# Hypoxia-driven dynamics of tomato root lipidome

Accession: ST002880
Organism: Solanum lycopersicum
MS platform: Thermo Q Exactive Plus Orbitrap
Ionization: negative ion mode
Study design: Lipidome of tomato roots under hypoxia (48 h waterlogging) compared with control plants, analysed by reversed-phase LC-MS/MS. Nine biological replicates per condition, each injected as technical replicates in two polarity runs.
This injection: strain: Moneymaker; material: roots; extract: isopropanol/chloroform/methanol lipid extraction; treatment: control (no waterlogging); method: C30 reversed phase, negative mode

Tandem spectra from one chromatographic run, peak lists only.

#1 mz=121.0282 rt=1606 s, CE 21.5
53.0228,2; 94.0285,7
121.0282,100

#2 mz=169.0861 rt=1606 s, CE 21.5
71.0486,11; 71.8928,3
97.0645,8; 100.9666,5
125.0593,8; 125.0959,100
134.8640,10; 134.8931,6
169.0860,33

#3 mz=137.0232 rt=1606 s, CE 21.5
93.0331,99; 108.0198,17
122.1040,7; 137.0234,100

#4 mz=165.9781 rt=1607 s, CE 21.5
57.9745,1; 134.0058,1
165.9781,100

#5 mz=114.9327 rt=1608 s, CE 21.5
50.0490,1; 59.9759,1
62.9040,2; 68.9943,22
71.0123,3; 71.0486,2
97.9300,11; 99.9243,45
114.9327,100

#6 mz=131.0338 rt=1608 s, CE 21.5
81.9280,9; 85.0644,25
87.0436,84; 99.9244,35
101.9930,9; 113.9250,100
131.0338,33

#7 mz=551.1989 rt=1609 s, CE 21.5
68.9942,10; 112.9842,100

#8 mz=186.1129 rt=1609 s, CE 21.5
57.9740,2; 71.0671,6
97.9138,2; 115.9194,2
125.0959,56; 127.8881,4
129.0564,1; 139.8882,4
140.8988,2; 141.9035,2
142.0945,3; 142.1216,2
142.8970,47; 143.0699,2
143.1068,2; 156.8928,3
158.8920,72; 186.1127,100

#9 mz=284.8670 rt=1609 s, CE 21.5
100.0993,2; 112.9840,8
158.8890,11; 189.2004,2
252.8770,100; 284.8688,4

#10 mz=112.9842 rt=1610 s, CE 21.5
59.0488,2; 68.9942,100
112.9842,10

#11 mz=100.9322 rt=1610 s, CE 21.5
87.0307,1; 100.9321,100

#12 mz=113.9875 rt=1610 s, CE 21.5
57.0330,4; 59.0487,4
68.9943,100; 69.9976,77
70.0284,6; 85.0172,2
97.9300,11; 105.9373,3
107.1229,2; 113.9877,18

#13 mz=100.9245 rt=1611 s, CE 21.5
99.9243,32; 100.9022,1
100.9246,41; 100.9321,100
100.9444,17; 100.9661,2
101.0234,1

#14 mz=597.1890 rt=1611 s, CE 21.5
99.9246,2; 100.9320,16
112.9842,13; 115.9194,44
158.9745,100; 429.9218,2
493.8840,2

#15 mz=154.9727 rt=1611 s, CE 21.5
57.9738,1; 58.9899,14
60.9856,30; 68.9942,19
89.8857,1; 110.9833,2
111.0435,4; 111.0802,5
112.9842,100; 154.9727,3

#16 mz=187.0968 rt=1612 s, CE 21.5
57.9739,1; 59.0124,2
84.9370,1; 97.0638,2
99.9241,5; 115.9193,3
116.9265,1; 119.0059,1
125.0959,55; 126.0993,3
142.8970,35; 143.8978,44
144.9227,1; 158.8920,55
159.8929,70; 169.0864,2
187.0969,100

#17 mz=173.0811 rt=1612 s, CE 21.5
59.0122,4; 99.9243,3
111.0802,60; 112.0833,3
112.9842,2; 116.9274,3
127.0749,2; 127.1113,2
127.9391,2; 129.0542,4
129.0908,5; 129.8782,16
141.9050,2; 145.0352,2
155.0708,2; 155.8863,4
156.8941,4; 173.0810,100

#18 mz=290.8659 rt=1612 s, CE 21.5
105.8618,1; 112.9841,7
164.8879,10; 258.8757,100
258.9048,2; 290.8675,3

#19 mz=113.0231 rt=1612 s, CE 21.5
59.0487,2; 68.9942,100

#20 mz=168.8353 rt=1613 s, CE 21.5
50.9518,1; 62.0623,2
69.0331,2; 71.0487,3
83.0489,2; 97.0644,4
98.1322,1; 125.0596,5
125.0958,55; 134.8636,2
168.8353,100

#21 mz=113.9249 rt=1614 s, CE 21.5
57.0330,3; 68.9942,84
69.9976,72; 97.9299,11
113.9249,100

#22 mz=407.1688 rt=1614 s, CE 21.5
63.0122,3; 68.9943,5
112.9842,100; 119.8509,3

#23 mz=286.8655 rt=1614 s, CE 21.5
54.9725,4; 93.9429,4
112.9843,27; 160.8877,12
254.8750,100

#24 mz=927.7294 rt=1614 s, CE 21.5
71.0656,100; 80.9783,19
301.9182,17; 391.2196,18

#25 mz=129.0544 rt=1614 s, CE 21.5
85.0281,100; 90.9249,18
99.9245,43; 101.0229,49
129.0542,38

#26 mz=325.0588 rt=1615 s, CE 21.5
79.9720,1; 112.9840,1
161.0164,1; 162.0247,29
163.0324,15; 178.0702,1
218.8937,1; 261.1142,1
325.0589,100

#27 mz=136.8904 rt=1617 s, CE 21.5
66.9379,1; 90.9583,1
93.0331,10; 129.1576,1
129.8392,1; 136.8905,100

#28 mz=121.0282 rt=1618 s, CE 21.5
94.0282,9; 121.0282,100

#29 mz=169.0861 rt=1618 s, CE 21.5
71.0486,10; 83.0486,5
100.9661,5; 123.0801,5
125.0596,14; 125.0958,100
132.8666,4; 134.8641,15
134.8931,7; 141.0898,4
169.0860,39

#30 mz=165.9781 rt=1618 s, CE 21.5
57.9745,1; 134.0058,1
165.9780,100
